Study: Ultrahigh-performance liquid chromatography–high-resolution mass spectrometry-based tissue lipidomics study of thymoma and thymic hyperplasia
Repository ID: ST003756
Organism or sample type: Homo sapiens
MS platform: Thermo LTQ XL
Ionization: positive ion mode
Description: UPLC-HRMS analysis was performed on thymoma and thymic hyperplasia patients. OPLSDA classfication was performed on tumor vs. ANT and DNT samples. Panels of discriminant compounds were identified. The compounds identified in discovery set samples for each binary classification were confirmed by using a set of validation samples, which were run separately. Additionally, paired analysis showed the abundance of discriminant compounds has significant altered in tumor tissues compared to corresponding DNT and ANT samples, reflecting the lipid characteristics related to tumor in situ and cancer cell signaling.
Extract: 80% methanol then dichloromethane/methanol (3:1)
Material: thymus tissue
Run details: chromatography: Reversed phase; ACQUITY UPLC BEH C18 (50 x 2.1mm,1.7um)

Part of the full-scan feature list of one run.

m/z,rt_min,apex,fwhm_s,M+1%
146.117,16.10,3.0e3,9,-
158.081,16.10,2.8e3,11,-
823.677,16.12,1.7e4,8,47
839.652,16.12,1.4e4,6,48
486.469,16.12,7.4e3,24,-
813.635,16.12,6.6e3,11,60
429.373,16.12,6.0e3,12,-
384.384,16.12,5.3e3,37,-
805.710,16.12,4.3e3,28,-
318.943,16.12,4.1e3,8,-
111.055,16.12,3.5e3,25,-
300.202,16.12,3.1e3,40,-
645.093,16.12,2.8e3,6,-
797.661,16.13,1.0e4,11,53
200.045,16.13,4.5e3,8,-
384.312,16.13,4.3e3,32,-
822.745,16.13,3.7e3,10,-
865.667,16.15,2.2e4,8,63
338.324,16.15,5.9e3,20,-
849.694,16.17,3.5e4,8,47
384.388,16.17,4.1e3,6,-
864.783,16.17,4.1e3,6,-
198.168,16.18,1.7e4,13,-
200.042,16.18,7.7e3,10,-
432.237,16.18,6.0e3,40,-
429.425,16.18,4.7e3,10,-
174.055,16.18,3.3e3,11,-
879.743,16.18,3.3e3,13,-
892.796,16.20,2.6e4,23,60
920.827,16.20,1.5e4,31,-
872.789,16.20,1.4e4,8,-
938.791,16.20,1.0e4,4,-
847.744,16.20,9.7e3,9,-
384.323,16.20,9.5e3,17,-
897.688,16.20,6.6e3,5,-
895.816,16.20,4.7e3,26,-
980.862,16.20,4.7e3,7,-
894.818,16.20,4.3e3,7,-
315.547,16.20,3.6e3,6,-
241.590,16.20,3.6e3,11,-
146.117,16.20,3.4e3,12,-
174.113,16.20,3.1e3,9,-
748.719,16.20,3.1e3,6,-
792.665,16.20,3.1e3,15,-
102.869,16.21,2.5e4,7,-
1068.347,16.21,1.7e4,9,96
866.781,16.21,7.4e3,17,85
283.283,16.21,5.9e3,13,-
224.447,16.21,4.0e3,10,-
941.800,16.21,3.9e3,10,84
426.321,16.21,3.4e3,36,-
217.692,16.21,3.3e3,9,-
724.718,16.21,3.2e3,19,-
820.726,16.23,2.0e4,7,-
198.171,16.23,1.6e4,5,-
385.342,16.23,9.8e3,9,-
946.841,16.23,8.5e3,26,-
224.196,16.23,7.9e3,9,-
429.493,16.23,7.4e3,10,-
384.373,16.23,6.9e3,42,-
966.346,16.23,5.6e3,19,-
953.833,16.23,5.0e3,12,-
618.463,16.23,4.4e3,19,-
229.200,16.23,4.3e3,36,-
389.396,16.23,3.7e3,12,-
429.342,16.23,3.4e3,11,-
769.692,16.23,3.4e3,6,-
283.548,16.23,3.2e3,18,-
891.683,16.25,4.2e4,13,53
896.813,16.25,3.1e4,7,68
896.740,16.25,3.0e4,7,-
384.360,16.25,2.7e4,7,32
384.334,16.25,2.2e4,10,-
938.811,16.25,1.0e4,10,56
921.828,16.25,9.2e3,18,-
975.818,16.25,9.2e3,12,-
413.381,16.25,5.4e3,41,-
1067.834,16.25,5.2e3,11,98
790.671,16.25,4.8e3,17,-
103.094,16.25,3.7e3,13,-
113.071,16.25,3.2e3,49,-
792.680,16.25,2.9e3,9,-
384.356,16.26,2.9e4,84,30
754.691,16.26,1.7e4,16,47
870.726,16.26,1.6e4,7,66
102.126,16.26,1.6e4,6,-
870.786,16.26,1.5e4,11,-
429.419,16.26,1.2e4,11,-
200.040,16.26,1.1e4,18,-
896.686,16.26,1.0e4,6,61
974.817,16.26,8.4e3,8,-
898.751,16.26,7.3e3,10,-
940.795,16.26,7.0e3,12,-
870.832,16.26,6.4e3,11,-
102.124,16.26,5.9e3,8,-
870.674,16.26,5.2e3,7,-
966.812,16.26,4.8e3,7,69
133.105,16.26,4.7e3,22,-
429.378,16.26,4.6e3,17,-
338.319,16.26,4.0e3,16,-
158.964,16.26,3.9e3,14,-
429.396,16.28,1.4e4,7,-
200.037,16.28,1.1e4,9,-
384.368,16.28,9.7e3,24,-
339.336,16.28,6.5e3,13,-
190.106,16.28,5.1e3,9,-
224.957,16.28,5.1e3,52,-
904.733,16.28,4.6e3,13,-
480.415,16.28,3.7e3,19,-
894.692,16.28,3.7e3,10,-
256.176,16.28,3.4e3,61,-
284.331,16.28,3.4e3,12,-
180.081,16.28,3.1e3,11,-
804.780,16.29,9.5e3,9,64
700.626,16.29,6.3e3,16,-
782.709,16.29,5.6e3,12,-
213.005,16.29,5.1e3,14,-
778.763,16.29,5.0e3,6,-
948.849,16.29,3.6e3,11,-
334.112,16.29,3.5e3,10,-
428.338,16.31,8.3e3,9,-
384.378,16.31,4.9e3,4,-
271.227,16.31,2.9e3,9,-
832.739,16.33,2.5e4,22,-
198.173,16.33,1.4e4,12,-
894.811,16.33,7.3e3,27,-
785.662,16.33,3.7e3,11,-
811.678,16.33,3.5e3,10,-
172.064,16.33,3.1e3,21,-
860.772,16.34,1.0e4,12,37
969.729,16.34,5.8e3,5,59
863.709,16.34,4.5e3,6,-
972.800,16.34,3.9e3,10,-
315.542,16.34,3.0e3,6,-
879.682,16.34,2.8e3,7,-
780.707,16.36,4.4e4,21,45
884.770,16.36,4.1e4,9,60
911.790,16.36,4.3e3,16,-
927.740,16.37,2.4e4,6,72
833.742,16.37,1.6e4,18,-
976.831,16.37,1.4e4,9,88
102.645,16.37,1.2e4,3,-
307.055,16.37,3.4e3,7,-
102.534,16.39,3.0e4,6,-
943.713,16.39,2.0e4,6,58
898.807,16.39,1.4e4,8,-
429.487,16.39,6.3e3,10,-
429.372,16.39,6.1e3,10,-
764.574,16.39,4.6e3,37,-
429.425,16.39,4.3e3,8,-
953.756,16.39,3.8e3,9,76
193.974,16.39,3.6e3,12,-
807.726,16.41,2.2e4,21,19
152.071,16.41,7.1e3,20,-
799.676,16.41,7.0e3,6,-
387.357,16.41,3.9e3,9,-
328.285,16.42,3.3e3,23,-
867.685,16.44,3.5e4,13,55
825.694,16.44,2.2e4,7,54
877.798,16.44,6.2e3,5,-
209.154,16.44,3.4e3,12,-
841.670,16.45,1.2e4,12,64
846.837,16.45,8.2e3,6,-
444.423,16.45,5.1e3,37,-
178.037,16.45,3.8e3,45,-
211.692,16.47,5.9e3,6,-
905.745,16.49,2.8e4,15,29
384.338,16.49,2.6e4,6,33
927.845,16.49,1.9e4,4,-
940.808,16.49,1.3e4,11,89
1142.367,16.49,1.1e4,9,78
339.335,16.49,1.0e4,4,-
618.473,16.49,1.0e4,5,-
1043.839,16.49,1.0e4,15,71
139.058,16.49,4.9e3,11,-
471.415,16.49,4.8e3,24,-
903.809,16.50,2.9e4,14,-
384.335,16.50,2.8e4,6,30
218.196,16.50,2.7e4,8,17
200.040,16.50,2.6e4,7,-
873.842,16.50,2.6e4,6,-
224.700,16.50,2.5e4,7,28
873.682,16.50,2.2e4,5,-
338.330,16.50,2.1e4,8,-
218.447,16.50,1.6e4,8,-
855.747,16.50,1.6e4,6,69
942.811,16.50,1.6e4,14,71
224.950,16.50,1.5e4,8,-
873.638,16.50,1.5e4,4,-
956.864,16.50,1.5e4,6,73
954.848,16.50,1.2e4,12,-
914.791,16.50,1.0e4,12,69
982.881,16.50,9.9e3,5,-
913.803,16.50,9.3e3,6,-
384.373,16.50,9.3e3,13,-
175.164,16.50,8.1e3,21,-
315.550,16.50,8.1e3,4,-
221.412,16.50,7.8e3,5,-
901.927,16.50,6.8e3,5,-
944.830,16.50,5.8e3,9,-
